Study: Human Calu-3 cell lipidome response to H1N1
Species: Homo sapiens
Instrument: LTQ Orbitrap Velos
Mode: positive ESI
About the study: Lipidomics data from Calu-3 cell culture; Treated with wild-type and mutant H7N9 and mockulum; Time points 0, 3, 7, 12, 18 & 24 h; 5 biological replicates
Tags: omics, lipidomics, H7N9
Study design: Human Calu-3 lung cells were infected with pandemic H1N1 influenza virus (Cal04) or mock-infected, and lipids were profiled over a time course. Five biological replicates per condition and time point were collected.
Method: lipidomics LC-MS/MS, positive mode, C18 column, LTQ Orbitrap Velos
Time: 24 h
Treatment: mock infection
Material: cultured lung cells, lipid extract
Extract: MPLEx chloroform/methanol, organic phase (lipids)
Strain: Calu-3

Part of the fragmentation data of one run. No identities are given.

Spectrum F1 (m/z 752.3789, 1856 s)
| m/z | rel. int. |
|---|---|
| 477.341 | 63 |
| 530.256 | 840 |
| 546.178 | 119 |
| 548.398 | 42 |
| 562.299 | 999 |
| 563.302 | 55 |
| 694.568 | 56 |
| 695.346 | 86 |
| 696.397 | 84 |
| 708.318 | 73 |
| 709.420 | 117 |
| 724.438 | 42 |
| 737.512 | 53 |

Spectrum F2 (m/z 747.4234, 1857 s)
| m/z | rel. int. |
|---|---|
| 184.079 | 999 |
| 410.272 | 44 |
| 547.447 | 92 |
| 548.479 | 82 |
| 644.623 | 95 |
| 645.440 | 109 |
| 646.378 | 82 |
| 687.296 | 60 |
| 700.698 | 72 |
| 701.488 | 153 |
| 702.598 | 94 |
| 728.647 | 194 |
| 729.614 | 250 |
| 730.479 | 134 |

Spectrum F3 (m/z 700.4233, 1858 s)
| m/z | rel. int. |
|---|---|
| 144.855 | 52 |
| 146.083 | 50 |
| 184.071 | 313 |
| 191.141 | 112 |
| 192.143 | 92 |
| 193.822 | 55 |
| 215.048 | 50 |
| 264.091 | 239 |
| 482.255 | 440 |
| 483.255 | 101 |
| 531.209 | 54 |
| 586.067 | 56 |
| 588.270 | 58 |
| 700.422 | 999 |

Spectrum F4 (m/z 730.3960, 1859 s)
| m/z | rel. int. |
|---|---|
| 109.100 | 93 |
| 135.079 | 174 |
| 149.094 | 76 |
| 151.073 | 205 |
| 177.125 | 245 |
| 184.071 | 474 |
| 191.140 | 999 |
| 205.119 | 662 |
| 207.135 | 424 |
| 383.238 | 95 |
| 496.272 | 82 |
| 524.268 | 97 |
| 687.281 | 77 |
| 730.391 | 70 |

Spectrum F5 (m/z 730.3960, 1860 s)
| m/z | rel. int. |
|---|---|
| 267.272 | 240 |
| 468.403 | 261 |
| 496.326 | 325 |
| 511.243 | 435 |
| 524.436 | 242 |
| 618.430 | 339 |
| 641.652 | 348 |
| 645.216 | 280 |
| 669.822 | 406 |
| 674.379 | 999 |
| 684.241 | 496 |
| 686.061 | 255 |
| 702.573 | 874 |
| 711.771 | 358 |

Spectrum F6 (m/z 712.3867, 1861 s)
| m/z | rel. int. |
|---|---|
| 177.187 | 53 |
| 337.174 | 65 |
| 341.097 | 54 |
| 534.229 | 51 |
| 550.621 | 74 |
| 612.440 | 73 |
| 614.341 | 75 |
| 652.544 | 58 |
| 656.417 | 186 |
| 668.375 | 64 |
| 684.451 | 999 |
| 685.330 | 59 |
| 694.707 | 81 |
| 703.123 | 67 |

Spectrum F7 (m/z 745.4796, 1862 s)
| m/z | rel. int. |
|---|---|
| 135.079 | 154 |
| 149.094 | 78 |
| 163.146 | 47 |
| 184.071 | 999 |
| 185.074 | 49 |
| 191.140 | 894 |
| 554.252 | 131 |
| 555.254 | 214 |

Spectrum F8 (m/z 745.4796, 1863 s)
| m/z | rel. int. |
|---|---|
| 184.014 | 647 |
| 191.105 | 411 |
| 532.287 | 235 |
| 554.365 | 232 |
| 555.339 | 844 |
| 588.364 | 149 |
| 644.420 | 746 |
| 647.440 | 127 |
| 649.209 | 101 |
| 685.403 | 133 |
| 700.442 | 999 |
| 701.404 | 138 |
| 709.307 | 103 |
| 727.619 | 255 |

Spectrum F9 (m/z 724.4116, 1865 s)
| m/z | rel. int. |
|---|---|
| 532.304 | 435 |
| 533.307 | 999 |
| 534.310 | 283 |

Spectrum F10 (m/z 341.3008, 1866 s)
| m/z | rel. int. |
|---|---|
| 95.084 | 104 |
| 97.100 | 57 |
| 102.090 | 7 |
| 103.074 | 13 |
| 109.100 | 76 |
| 111.115 | 34 |
| 117.090 | 7 |
| 123.115 | 43 |
| 137.131 | 21 |
| 151.146 | 7 |
| 249.254 | 9 |
| 267.265 | 23 |
| 285.275 | 103 |
| 341.300 | 999 |

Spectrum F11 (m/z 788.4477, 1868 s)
| m/z | rel. int. |
|---|---|
| 184.092 | 999 |
| 296.214 | 154 |
| 498.163 | 165 |
| 508.221 | 141 |
| 556.594 | 174 |
| 603.564 | 309 |
| 616.789 | 333 |
| 729.551 | 194 |
| 731.386 | 163 |
| 744.411 | 143 |
| 755.350 | 150 |
| 770.751 | 798 |
| 771.673 | 192 |
| 779.855 | 147 |

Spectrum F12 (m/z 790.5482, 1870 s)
| m/z | rel. int. |
|---|---|
| 184.081 | 46 |
| 591.554 | 84 |
| 605.560 | 999 |
| 606.681 | 64 |
| 650.449 | 69 |
| 652.830 | 46 |
| 690.498 | 95 |
| 705.550 | 125 |
| 729.920 | 46 |
| 732.821 | 49 |
| 754.240 | 72 |
| 769.024 | 70 |
| 772.565 | 356 |
| 773.576 | 121 |

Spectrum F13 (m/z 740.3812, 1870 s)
| m/z | rel. int. |
|---|---|
| 143.850 | 21 |
| 146.980 | 35 |
| 157.202 | 22 |
| 229.096 | 65 |
| 231.094 | 34 |
| 333.371 | 21 |
| 338.229 | 21 |
| 359.000 | 22 |
| 364.351 | 21 |
| 548.245 | 30 |
| 549.246 | 131 |
| 550.247 | 74 |
| 697.352 | 42 |
| 740.380 | 999 |

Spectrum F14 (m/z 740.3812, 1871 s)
| m/z | rel. int. |
|---|---|
| 548.285 | 394 |
| 549.291 | 999 |
| 550.248 | 347 |
| 550.863 | 51 |
| 641.700 | 42 |
| 680.098 | 77 |
| 681.541 | 92 |
| 696.343 | 53 |
| 721.616 | 70 |
| 723.542 | 49 |

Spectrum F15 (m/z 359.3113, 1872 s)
| m/z | rel. int. |
|---|---|
| 91.053 | 53 |
| 227.922 | 40 |
| 229.920 | 99 |
| 267.964 | 112 |
| 268.296 | 73 |
| 269.962 | 226 |
| 318.852 | 999 |
| 328.847 | 248 |

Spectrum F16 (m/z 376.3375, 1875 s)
| m/z | rel. int. |
|---|---|
| 151.013 | 315 |
| 152.177 | 581 |
| 244.020 | 381 |
| 257.123 | 152 |
| 274.135 | 111 |
| 288.098 | 367 |
| 299.080 | 168 |
| 314.337 | 199 |
| 316.108 | 245 |
| 317.197 | 162 |
| 340.091 | 114 |
| 341.209 | 105 |
| 358.268 | 460 |
| 359.319 | 999 |

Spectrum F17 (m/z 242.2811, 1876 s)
| m/z | rel. int. |
|---|---|
| 111.088 | 70 |
| 113.017 | 58 |
| 128.166 | 55 |
| 133.045 | 63 |
| 179.201 | 48 |
| 182.181 | 314 |
| 183.129 | 102 |
| 189.217 | 66 |
| 195.052 | 62 |
| 200.115 | 100 |
| 202.165 | 81 |
| 206.176 | 322 |
| 224.142 | 999 |
| 225.161 | 780 |

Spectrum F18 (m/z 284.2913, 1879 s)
| m/z | rel. int. |
|---|---|
| 134.909 | 24 |
| 152.116 | 35 |
| 172.167 | 41 |
| 180.088 | 28 |
| 186.187 | 30 |
| 225.177 | 44 |
| 226.231 | 30 |
| 239.221 | 46 |
| 240.194 | 64 |
| 248.997 | 98 |
| 256.260 | 35 |
| 266.232 | 119 |
| 267.152 | 161 |
| 284.288 | 999 |

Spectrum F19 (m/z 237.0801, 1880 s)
| m/z | rel. int. |
|---|---|
| 116.966 | 779 |
| 134.977 | 103 |
| 195.033 | 999 |
| 237.080 | 67 |

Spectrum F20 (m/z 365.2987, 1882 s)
| m/z | rel. int. |
|---|---|
| 248.211 | 56 |
| 255.245 | 68 |
| 305.292 | 156 |
| 307.248 | 107 |
| 309.272 | 63 |
| 319.107 | 74 |
| 322.234 | 93 |
| 323.219 | 155 |
| 329.396 | 106 |
| 333.207 | 102 |
| 337.316 | 60 |
| 347.257 | 999 |
| 348.245 | 268 |
| 349.129 | 139 |

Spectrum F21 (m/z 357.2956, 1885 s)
| m/z | rel. int. |
|---|---|
| 115.037 | 172 |
| 227.922 | 177 |
| 237.917 | 49 |
| 267.964 | 304 |
| 287.003 | 60 |
| 316.854 | 999 |
| 317.857 | 41 |
| 326.849 | 219 |

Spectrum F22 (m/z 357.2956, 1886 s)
| m/z | rel. int. |
|---|---|
| 113.060 | 70 |
| 115.032 | 362 |
| 133.003 | 150 |
| 227.167 | 242 |
| 245.096 | 999 |
| 269.202 | 49 |
| 297.125 | 54 |
| 313.049 | 97 |
| 315.220 | 85 |
| 321.362 | 46 |
| 327.073 | 47 |
| 339.250 | 330 |
| 340.181 | 146 |
| 348.806 | 54 |

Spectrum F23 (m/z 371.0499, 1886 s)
| m/z | rel. int. |
|---|---|
| 116.967 | 127 |
| 195.033 | 999 |
| 268.946 | 67 |
| 310.993 | 95 |
| 329.003 | 104 |
| 353.039 | 45 |
| 371.049 | 70 |

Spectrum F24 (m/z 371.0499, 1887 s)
| m/z | rel. int. |
|---|---|
| 129.017 | 293 |
| 147.024 | 272 |
| 195.035 | 195 |
| 241.143 | 317 |
| 253.053 | 46 |
| 259.150 | 999 |
| 268.315 | 50 |
| 295.061 | 121 |
| 311.107 | 129 |
| 313.195 | 47 |
| 329.028 | 832 |
| 353.144 | 348 |
| 354.264 | 79 |
| 355.097 | 618 |

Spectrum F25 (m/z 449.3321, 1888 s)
| m/z | rel. int. |
|---|---|
| 109.075 | 71 |
| 117.008 | 91 |
| 140.989 | 72 |
| 179.033 | 123 |
| 181.098 | 69 |
| 295.314 | 77 |
| 318.851 | 202 |
| 320.850 | 148 |
| 358.894 | 298 |
| 360.893 | 315 |
| 369.741 | 74 |
| 408.785 | 117 |
| 409.781 | 999 |
| 419.777 | 176 |

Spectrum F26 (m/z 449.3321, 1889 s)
| m/z | rel. int. |
|---|---|
| 228.199 | 103 |
| 242.972 | 148 |
| 286.984 | 74 |
| 305.320 | 103 |
| 324.260 | 93 |
| 346.128 | 236 |
| 387.183 | 93 |
| 389.271 | 413 |
| 391.077 | 166 |
| 393.167 | 510 |
| 407.442 | 132 |
| 431.359 | 999 |
| 432.351 | 181 |
| 433.258 | 111 |

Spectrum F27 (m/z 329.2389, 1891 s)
| m/z | rel. int. |
|---|---|
| 175.124 | 99 |
| 181.063 | 93 |
| 203.137 | 109 |
| 209.118 | 528 |
| 213.005 | 102 |
| 217.050 | 147 |
| 251.093 | 640 |
| 253.090 | 999 |
| 255.257 | 214 |
| 269.237 | 172 |
| 273.193 | 102 |
| 294.240 | 91 |
| 311.256 | 678 |
| 312.240 | 108 |

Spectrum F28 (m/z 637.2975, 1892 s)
| m/z | rel. int. |
|---|---|
| 329.238 | 106 |
| 330.242 | 117 |
| 337.019 | 66 |
| 393.081 | 165 |
| 469.110 | 50 |
| 525.172 | 403 |
| 581.235 | 999 |
| 637.296 | 171 |

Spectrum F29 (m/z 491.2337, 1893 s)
| m/z | rel. int. |
|---|---|
| 207.972 | 47 |
| 208.981 | 61 |
| 223.975 | 153 |
| 224.976 | 999 |
| 487.202 | 48 |
| 489.217 | 99 |
| 491.232 | 106 |

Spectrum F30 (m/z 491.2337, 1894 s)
| m/z | rel. int. |
|---|---|
| 431.193 | 57 |
| 473.421 | 159 |
| 486.206 | 68 |
| 487.277 | 58 |
| 488.218 | 302 |
| 489.210 | 999 |

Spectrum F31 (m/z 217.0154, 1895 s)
| m/z | rel. int. |
|---|---|
| 111.042 | 16 |
| 114.090 | 21 |
| 115.048 | 7 |
| 138.991 | 11 |
| 155.068 | 69 |
| 157.095 | 24 |
| 173.078 | 48 |
| 174.967 | 8 |
| 175.983 | 10 |
| 177.006 | 44 |
| 187.001 | 9 |
| 199.094 | 9 |
| 217.015 | 999 |

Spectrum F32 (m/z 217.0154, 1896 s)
| m/z | rel. int. |
|---|---|
| 111.126 | 70 |
| 115.035 | 48 |
| 147.121 | 82 |
| 155.049 | 308 |
| 157.075 | 999 |
| 173.006 | 300 |
| 175.967 | 120 |
| 199.037 | 393 |
| 200.161 | 45 |

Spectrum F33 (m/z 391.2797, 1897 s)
| m/z | rel. int. |
|---|---|
| 113.033 | 566 |
| 148.970 | 395 |
| 167.003 | 52 |
| 261.038 | 999 |
| 279.035 | 512 |
| 373.295 | 56 |

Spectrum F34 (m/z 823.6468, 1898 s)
| m/z | rel. int. |
|---|---|
| 423.298 | 999 |
| 764.648 | 189 |
| 805.595 | 99 |

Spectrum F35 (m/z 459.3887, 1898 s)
| m/z | rel. int. |
|---|---|
| 116.974 | 51 |
| 134.000 | 250 |
| 134.984 | 63 |
| 158.000 | 141 |
| 173.031 | 42 |
| 175.026 | 999 |
| 316.898 | 46 |
| 347.136 | 44 |
| 401.240 | 76 |
| 403.197 | 124 |

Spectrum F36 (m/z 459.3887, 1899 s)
| m/z | rel. int. |
|---|---|
| 175.028 | 981 |
| 204.973 | 82 |
| 333.922 | 74 |
| 339.181 | 113 |
| 361.373 | 97 |
| 395.283 | 68 |
| 399.348 | 448 |
| 400.343 | 461 |
| 401.184 | 999 |
| 403.259 | 702 |
| 415.502 | 85 |
| 417.073 | 84 |
| 441.347 | 372 |
| 442.326 | 386 |

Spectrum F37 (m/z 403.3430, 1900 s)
| m/z | rel. int. |
|---|---|
| 175.043 | 50 |
| 357.378 | 51 |
| 365.336 | 63 |
| 366.313 | 169 |
| 367.313 | 630 |
| 383.388 | 43 |
| 384.292 | 265 |
| 385.303 | 999 |

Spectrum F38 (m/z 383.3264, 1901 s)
| m/z | rel. int. |
|---|---|
| 143.093 | 197 |
| 175.122 | 149 |
| 177.175 | 200 |
| 205.196 | 178 |
| 212.267 | 119 |
| 231.181 | 113 |
| 257.293 | 335 |
| 271.239 | 290 |
| 272.920 | 118 |
| 323.238 | 489 |
| 324.376 | 148 |
| 340.371 | 250 |
| 342.292 | 226 |
| 365.354 | 999 |

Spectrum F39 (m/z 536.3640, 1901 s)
| m/z | rel. int. |
|---|---|
| 104.106 | 138 |
| 149.043 | 181 |
| 155.008 | 46 |
| 281.047 | 236 |
| 299.057 | 274 |
| 344.972 | 70 |
| 359.022 | 43 |
| 364.352 | 84 |
| 395.346 | 999 |
| 415.031 | 135 |

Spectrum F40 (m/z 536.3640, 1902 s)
| m/z | rel. int. |
|---|---|
| 281.042 | 42 |
| 395.382 | 291 |
| 503.147 | 87 |
| 518.414 | 999 |
| 519.207 | 205 |

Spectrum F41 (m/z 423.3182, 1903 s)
| m/z | rel. int. |
|---|---|
| 367.286 | 315 |
| 382.208 | 999 |
| 405.414 | 314 |
| 406.300 | 44 |

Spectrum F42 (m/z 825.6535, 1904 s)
| m/z | rel. int. |
|---|---|
| 423.328 | 495 |
| 424.319 | 999 |
| 425.309 | 510 |
| 766.564 | 84 |
| 807.645 | 63 |

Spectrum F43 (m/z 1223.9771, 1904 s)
| m/z | rel. int. |
|---|---|
| 329.784 | 139 |
| 675.655 | 119 |
| 686.543 | 290 |
| 750.322 | 126 |
| 792.533 | 455 |
| 874.525 | 153 |
| 963.614 | 233 |
| 1090.055 | 146 |
| 1137.459 | 248 |
| 1168.769 | 209 |
| 1206.079 | 450 |
| 1208.356 | 133 |
| 1218.405 | 999 |
| 1220.422 | 288 |

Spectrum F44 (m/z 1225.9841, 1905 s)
| m/z | rel. int. |
|---|---|
| 498.427 | 461 |
| 790.367 | 505 |
| 825.703 | 640 |
| 919.875 | 959 |
| 941.626 | 999 |
| 942.334 | 584 |
| 953.703 | 700 |
| 1089.494 | 422 |
| 1158.748 | 553 |
| 1182.007 | 348 |
| 1197.178 | 404 |
| 1207.995 | 608 |
| 1208.666 | 646 |
| 1217.154 | 689 |

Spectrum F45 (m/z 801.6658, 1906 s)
| m/z | rel. int. |
|---|---|
| 184.083 | 262 |
| 399.917 | 220 |
| 408.031 | 302 |
| 553.190 | 259 |
| 561.253 | 215 |
| 565.207 | 361 |
| 583.593 | 200 |
| 592.239 | 243 |
| 609.982 | 447 |
| 627.618 | 400 |
| 669.245 | 286 |
| 742.632 | 683 |
| 774.444 | 187 |
| 783.689 | 999 |

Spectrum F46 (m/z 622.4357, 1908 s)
| m/z | rel. int. |
|---|---|
| 183.994 | 999 |
| 338.232 | 201 |
| 604.224 | 64 |
| 605.396 | 57 |

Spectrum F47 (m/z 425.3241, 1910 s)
| m/z | rel. int. |
|---|---|
| 191.198 | 95 |
| 215.053 | 111 |
| 231.222 | 107 |
| 285.219 | 150 |
| 295.368 | 89 |
| 323.292 | 118 |
| 365.292 | 225 |
| 367.290 | 226 |
| 369.141 | 141 |
| 383.002 | 99 |
| 384.266 | 252 |
| 389.298 | 143 |
| 407.349 | 999 |
| 408.280 | 135 |

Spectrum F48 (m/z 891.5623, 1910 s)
| m/z | rel. int. |
|---|---|
| 224.976 | 61 |
| 489.218 | 166 |
| 490.233 | 145 |
| 491.233 | 999 |

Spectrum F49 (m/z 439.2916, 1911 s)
| m/z | rel. int. |
|---|---|
| 233.177 | 114 |
| 324.961 | 182 |
| 327.047 | 140 |
| 351.303 | 100 |
| 379.209 | 195 |
| 381.204 | 73 |
| 382.246 | 99 |
| 383.251 | 144 |
| 405.171 | 73 |
| 407.298 | 92 |
| 421.259 | 999 |
| 422.307 | 261 |
| 423.295 | 98 |
| 425.157 | 75 |

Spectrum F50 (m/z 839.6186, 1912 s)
| m/z | rel. int. |
|---|---|
| 93.925 | 44 |
| 100.061 | 43 |
| 120.965 | 70 |
| 143.046 | 46 |
| 184.071 | 999 |
| 185.075 | 71 |
| 207.995 | 289 |
| 557.236 | 49 |
| 600.365 | 52 |
| 649.034 | 47 |
| 655.472 | 58 |
| 656.486 | 324 |
| 766.484 | 42 |
| 780.481 | 115 |

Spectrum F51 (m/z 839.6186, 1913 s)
| m/z | rel. int. |
|---|---|
| 375.372 | 228 |
| 385.301 | 238 |
| 438.202 | 256 |
| 493.389 | 304 |
| 512.348 | 302 |
| 654.688 | 276 |
| 655.552 | 608 |
| 741.624 | 281 |
| 778.379 | 337 |
| 780.539 | 999 |
| 795.604 | 397 |
| 796.636 | 419 |
| 821.487 | 905 |
| 822.405 | 485 |

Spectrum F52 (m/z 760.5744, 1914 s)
| m/z | rel. int. |
|---|---|
| 183.987 | 999 |
| 504.319 | 40 |
| 575.456 | 72 |
| 742.546 | 172 |
| 743.542 | 187 |

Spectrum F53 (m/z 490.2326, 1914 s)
| m/z | rel. int. |
|---|---|
| 95.084 | 91 |
| 97.100 | 104 |
| 109.100 | 77 |
| 133.099 | 48 |
| 147.115 | 46 |
| 222.974 | 999 |
| 223.975 | 973 |
| 224.976 | 360 |
| 263.233 | 62 |
| 485.198 | 97 |
| 486.201 | 127 |
| 487.207 | 490 |
| 488.216 | 444 |
| 490.229 | 649 |

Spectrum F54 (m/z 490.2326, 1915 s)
| m/z | rel. int. |
|---|---|
| 263.195 | 65 |
| 401.348 | 59 |
| 402.168 | 67 |
| 463.420 | 115 |
| 471.302 | 143 |
| 472.347 | 138 |
| 473.379 | 143 |
| 485.332 | 54 |
| 486.332 | 73 |
| 487.222 | 999 |
| 488.237 | 839 |

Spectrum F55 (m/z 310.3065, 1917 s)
| m/z | rel. int. |
|---|---|
| 163.164 | 43 |
| 177.112 | 58 |
| 198.107 | 104 |
| 212.162 | 67 |
| 226.202 | 46 |
| 240.203 | 48 |
| 254.284 | 61 |
| 275.262 | 538 |
| 292.351 | 48 |
| 293.257 | 999 |

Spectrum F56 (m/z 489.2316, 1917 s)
| m/z | rel. int. |
|---|---|
| 95.084 | 49 |
| 97.100 | 65 |
| 109.100 | 43 |
| 111.115 | 35 |
| 206.979 | 32 |
| 222.973 | 702 |
| 223.975 | 73 |
| 224.976 | 78 |
| 263.233 | 53 |
| 279.228 | 32 |
| 485.200 | 105 |
| 486.201 | 211 |
| 487.214 | 511 |
| 489.229 | 999 |

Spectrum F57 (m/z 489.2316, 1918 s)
| m/z | rel. int. |
|---|---|
| 263.275 | 66 |
| 377.169 | 97 |
| 401.012 | 209 |
| 433.295 | 124 |
| 445.335 | 79 |
| 446.442 | 45 |
| 466.926 | 57 |
| 470.330 | 112 |
| 471.355 | 328 |
| 472.427 | 155 |
| 480.185 | 61 |
| 485.334 | 157 |
| 486.311 | 152 |
| 487.268 | 999 |

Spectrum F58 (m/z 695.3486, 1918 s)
| m/z | rel. int. |
|---|---|
| 122.070 | 87 |
| 146.980 | 190 |
| 184.070 | 999 |
| 185.074 | 120 |
| 294.947 | 168 |
| 294.992 | 77 |
| 310.231 | 74 |
| 311.291 | 243 |
| 327.094 | 69 |
| 329.238 | 178 |
| 411.029 | 78 |
| 489.242 | 68 |
| 506.342 | 82 |
| 533.232 | 64 |

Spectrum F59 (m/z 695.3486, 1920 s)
| m/z | rel. int. |
|---|---|
| 329.350 | 449 |
| 496.433 | 559 |
| 501.268 | 302 |
| 548.290 | 337 |
| 635.329 | 968 |
| 636.452 | 620 |
| 637.497 | 413 |
| 639.392 | 612 |
| 651.371 | 639 |
| 659.447 | 374 |
| 663.387 | 343 |
| 676.700 | 999 |
| 677.492 | 830 |
| 678.885 | 351 |

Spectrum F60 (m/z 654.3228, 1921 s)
| m/z | rel. int. |
|---|---|
| 242.936 | 269 |
| 252.098 | 217 |
| 369.079 | 409 |
| 371.180 | 354 |
| 398.474 | 451 |
| 547.352 | 327 |
| 593.728 | 358 |
| 595.380 | 251 |
| 596.660 | 225 |
| 598.245 | 445 |
| 608.278 | 188 |
| 610.518 | 234 |
| 636.519 | 938 |
| 637.478 | 999 |

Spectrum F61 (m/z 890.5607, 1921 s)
| m/z | rel. int. |
|---|---|
| 184.071 | 87 |
| 222.973 | 295 |
| 223.975 | 464 |
| 486.201 | 76 |
| 487.215 | 118 |
| 488.216 | 439 |
| 489.230 | 279 |
| 490.232 | 999 |
| 707.513 | 45 |
| 803.541 | 47 |

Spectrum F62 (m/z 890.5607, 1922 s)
| m/z | rel. int. |
|---|---|
| 488.325 | 68 |
| 489.231 | 293 |
| 490.228 | 999 |
| 606.382 | 82 |
| 803.572 | 194 |
| 831.477 | 209 |
| 872.561 | 88 |
| 873.505 | 47 |

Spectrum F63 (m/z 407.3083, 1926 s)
| m/z | rel. int. |
|---|---|
| 111.082 | 71 |
| 182.913 | 116 |
| 249.149 | 58 |
| 277.105 | 134 |
| 295.017 | 999 |
| 323.118 | 49 |
| 333.382 | 49 |
| 347.238 | 272 |
| 348.142 | 100 |
| 351.256 | 44 |
| 363.338 | 69 |
| 389.211 | 391 |
| 390.227 | 63 |

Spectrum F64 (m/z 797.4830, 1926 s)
| m/z | rel. int. |
|---|---|
| 146.979 | 114 |
| 164.918 | 114 |
| 184.071 | 999 |
| 184.984 | 44 |
| 185.074 | 135 |
| 315.825 | 42 |
| 592.592 | 44 |
| 614.474 | 90 |
| 638.474 | 52 |
| 656.492 | 63 |
| 738.537 | 65 |
| 764.414 | 40 |

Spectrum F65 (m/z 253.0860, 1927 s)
| m/z | rel. int. |
|---|---|
| 95.084 | 168 |
| 108.925 | 999 |
| 109.100 | 190 |
| 116.966 | 685 |
| 123.116 | 104 |
| 126.935 | 171 |
| 132.961 | 307 |
| 138.991 | 132 |
| 150.953 | 158 |
| 168.982 | 868 |
| 193.000 | 121 |
| 195.033 | 459 |
| 229.920 | 849 |
| 239.916 | 225 |

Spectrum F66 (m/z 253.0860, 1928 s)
| m/z | rel. int. |
|---|---|
| 125.161 | 49 |
| 165.194 | 67 |
| 175.008 | 141 |
| 176.952 | 91 |
| 193.050 | 436 |
| 195.009 | 999 |
| 196.132 | 44 |
| 197.155 | 108 |
| 207.207 | 174 |
| 210.979 | 778 |
| 217.186 | 124 |
| 225.265 | 58 |
| 235.125 | 910 |
| 236.229 | 58 |

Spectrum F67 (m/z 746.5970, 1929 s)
| m/z | rel. int. |
|---|---|
| 183.954 | 999 |
| 313.152 | 61 |
| 399.264 | 64 |
| 400.239 | 41 |
| 502.284 | 42 |
| 503.262 | 43 |
| 504.280 | 86 |
| 547.310 | 98 |
| 605.611 | 47 |
| 624.235 | 174 |
| 728.673 | 360 |
| 729.673 | 202 |

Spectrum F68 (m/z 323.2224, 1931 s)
| m/z | rel. int. |
|---|---|
| 209.118 | 133 |
| 211.009 | 330 |
| 220.907 | 81 |
| 249.228 | 107 |
| 253.270 | 103 |
| 263.200 | 176 |
| 265.296 | 110 |
| 277.167 | 347 |
| 281.180 | 186 |
| 282.017 | 88 |
| 287.208 | 102 |
| 295.337 | 92 |
| 305.275 | 999 |
| 306.033 | 266 |

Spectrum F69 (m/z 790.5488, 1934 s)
| m/z | rel. int. |
|---|---|
| 184.024 | 122 |
| 455.305 | 66 |
| 605.640 | 999 |
| 615.623 | 52 |
| 632.387 | 73 |
| 649.545 | 135 |
| 731.541 | 108 |
| 732.606 | 56 |
| 734.277 | 54 |
| 745.502 | 125 |
| 747.597 | 56 |
| 772.654 | 206 |
| 773.711 | 96 |
| 790.546 | 211 |

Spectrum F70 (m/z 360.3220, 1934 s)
| m/z | rel. int. |
|---|---|
| 105.069 | 249 |
| 119.084 | 26 |
| 122.095 | 521 |
| 269.962 | 30 |
| 320.850 | 118 |
| 330.845 | 27 |
| 360.322 | 999 |

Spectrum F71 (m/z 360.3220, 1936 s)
| m/z | rel. int. |
|---|---|
| 105.123 | 323 |
| 122.064 | 999 |
| 268.239 | 49 |
| 342.365 | 132 |
| 343.126 | 86 |

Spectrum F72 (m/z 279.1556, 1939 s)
| m/z | rel. int. |
|---|---|
| 148.968 | 318 |
| 167.047 | 207 |
| 179.146 | 59 |
| 182.992 | 44 |
| 203.125 | 41 |
| 204.960 | 999 |
| 217.215 | 46 |
| 243.176 | 154 |
| 261.220 | 691 |
| 262.181 | 92 |

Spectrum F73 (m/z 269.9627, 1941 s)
| m/z | rel. int. |
|---|---|
| 151.116 | 75 |
| 207.029 | 122 |
| 207.941 | 66 |
| 210.071 | 294 |
| 211.212 | 117 |
| 212.156 | 86 |
| 223.209 | 75 |
| 228.212 | 139 |
| 233.176 | 275 |
| 234.231 | 113 |
| 251.226 | 607 |
| 252.249 | 999 |
| 253.124 | 803 |
| 255.758 | 73 |

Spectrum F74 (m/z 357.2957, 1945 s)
| m/z | rel. int. |
|---|---|
| 115.037 | 168 |
| 227.922 | 206 |
| 267.964 | 320 |
| 298.843 | 46 |
| 316.854 | 999 |
| 317.856 | 55 |
| 326.849 | 234 |

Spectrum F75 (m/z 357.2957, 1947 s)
| m/z | rel. int. |
|---|---|
| 113.090 | 82 |
| 114.939 | 337 |
| 133.007 | 146 |
| 227.139 | 153 |
| 245.113 | 999 |
| 269.058 | 46 |
| 283.214 | 124 |
| 339.310 | 248 |
| 340.212 | 52 |

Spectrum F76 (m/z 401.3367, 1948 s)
| m/z | rel. int. |
|---|---|
| 175.130 | 49 |
| 219.147 | 50 |
| 253.199 | 65 |
| 257.179 | 69 |
| 301.223 | 57 |
| 311.235 | 126 |
| 312.383 | 124 |
| 341.148 | 74 |
| 343.068 | 55 |
| 355.417 | 67 |
| 365.408 | 434 |
| 383.330 | 999 |
| 384.364 | 61 |
| 392.701 | 53 |

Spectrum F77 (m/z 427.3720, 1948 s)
| m/z | rel. int. |
|---|---|
| 101.058 | 428 |
| 111.043 | 999 |
| 129.053 | 578 |
| 269.207 | 59 |
| 329.240 | 46 |
| 367.275 | 50 |
| 385.286 | 83 |

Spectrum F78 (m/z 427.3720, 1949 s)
| m/z | rel. int. |
|---|---|
| 111.029 | 45 |
| 129.005 | 125 |
| 269.160 | 999 |
| 287.184 | 215 |
| 409.318 | 81 |

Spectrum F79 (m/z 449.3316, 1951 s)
| m/z | rel. int. |
|---|---|
| 242.957 | 187 |
| 319.251 | 73 |
| 363.874 | 84 |
| 375.242 | 159 |
| 376.283 | 66 |
| 389.185 | 301 |
| 391.371 | 65 |
| 393.018 | 999 |
| 404.332 | 64 |
| 405.244 | 91 |
| 423.413 | 70 |
| 431.433 | 638 |
| 432.284 | 211 |
| 433.261 | 107 |

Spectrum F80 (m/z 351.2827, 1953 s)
| m/z | rel. int. |
|---|---|
| 123.042 | 93 |
| 151.112 | 64 |
| 161.164 | 59 |
| 219.166 | 98 |
| 223.166 | 69 |
| 277.342 | 140 |
| 290.179 | 63 |
| 291.231 | 154 |
| 293.013 | 79 |
| 305.230 | 164 |
| 309.125 | 179 |
| 315.271 | 137 |
| 333.279 | 999 |
| 334.046 | 59 |

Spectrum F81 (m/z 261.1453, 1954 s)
| m/z | rel. int. |
|---|---|
| 134.004 | 567 |
| 149.130 | 660 |
| 203.156 | 688 |
| 203.794 | 509 |
| 204.042 | 741 |
| 243.170 | 999 |
| 243.206 | 994 |

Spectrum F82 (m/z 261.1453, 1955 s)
| m/z | rel. int. |
|---|---|
| 125.092 | 107 |
| 145.153 | 67 |
| 147.174 | 75 |
| 165.129 | 151 |
| 167.209 | 121 |
| 173.084 | 105 |
| 201.081 | 275 |
| 201.979 | 101 |
| 215.142 | 174 |
| 219.044 | 80 |
| 224.916 | 80 |
| 233.113 | 91 |
| 243.146 | 999 |
| 244.049 | 354 |

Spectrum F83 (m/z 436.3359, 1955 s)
| m/z | rel. int. |
|---|---|
| 98.983 | 999 |
| 124.998 | 69 |
| 184.070 | 59 |
| 210.947 | 262 |
| 211.950 | 40 |
| 212.944 | 174 |
| 324.909 | 46 |

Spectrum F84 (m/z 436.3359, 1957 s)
| m/z | rel. int. |
|---|---|
| 210.915 | 126 |
| 322.000 | 163 |
| 322.974 | 406 |
| 323.949 | 265 |
| 324.847 | 174 |
| 351.316 | 101 |
| 372.221 | 63 |
| 378.138 | 68 |
| 391.310 | 999 |
| 398.346 | 42 |
| 418.282 | 267 |
| 419.348 | 158 |

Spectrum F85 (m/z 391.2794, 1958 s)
| m/z | rel. int. |
|---|---|
| 71.095 | 70 |
| 113.074 | 407 |
| 148.947 | 258 |
| 166.971 | 55 |
| 261.082 | 999 |
| 279.110 | 350 |

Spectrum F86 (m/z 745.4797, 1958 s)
| m/z | rel. int. |
|---|---|
| 117.068 | 88 |
| 163.109 | 101 |
| 184.071 | 294 |
| 193.098 | 113 |
| 219.171 | 999 |

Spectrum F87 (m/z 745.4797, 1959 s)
| m/z | rel. int. |
|---|---|
| 203.077 | 72 |
| 219.085 | 999 |
| 672.428 | 122 |
| 728.312 | 404 |

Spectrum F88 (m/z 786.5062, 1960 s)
| m/z | rel. int. |
|---|---|
| 184.013 | 630 |
| 308.914 | 231 |
| 367.254 | 166 |
| 435.219 | 186 |
| 601.569 | 356 |
| 606.260 | 130 |
| 644.352 | 178 |
| 701.440 | 118 |
| 727.562 | 153 |
| 729.533 | 206 |
| 730.525 | 924 |
| 743.311 | 145 |
| 768.651 | 999 |
| 769.466 | 227 |

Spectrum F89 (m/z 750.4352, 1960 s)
| m/z | rel. int. |
|---|---|
| 152.005 | 42 |
| 184.071 | 56 |
| 185.091 | 20 |
| 219.171 | 65 |
| 241.153 | 21 |
| 314.107 | 216 |
| 370.169 | 81 |
| 532.271 | 204 |
| 588.332 | 17 |
| 750.436 | 999 |

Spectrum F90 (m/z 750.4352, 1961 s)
| m/z | rel. int. |
|---|---|
| 314.085 | 374 |
| 370.176 | 140 |
| 532.298 | 999 |
| 533.309 | 120 |
| 588.394 | 83 |

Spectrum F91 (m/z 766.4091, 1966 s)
| m/z | rel. int. |
|---|---|
| 120.964 | 21 |
| 133.084 | 63 |
| 146.980 | 46 |
| 183.121 | 19 |
| 184.070 | 481 |
| 247.202 | 26 |
| 291.228 | 28 |
| 307.304 | 20 |
| 508.187 | 20 |
| 583.427 | 34 |
| 615.250 | 23 |
| 668.458 | 65 |
| 766.409 | 999 |
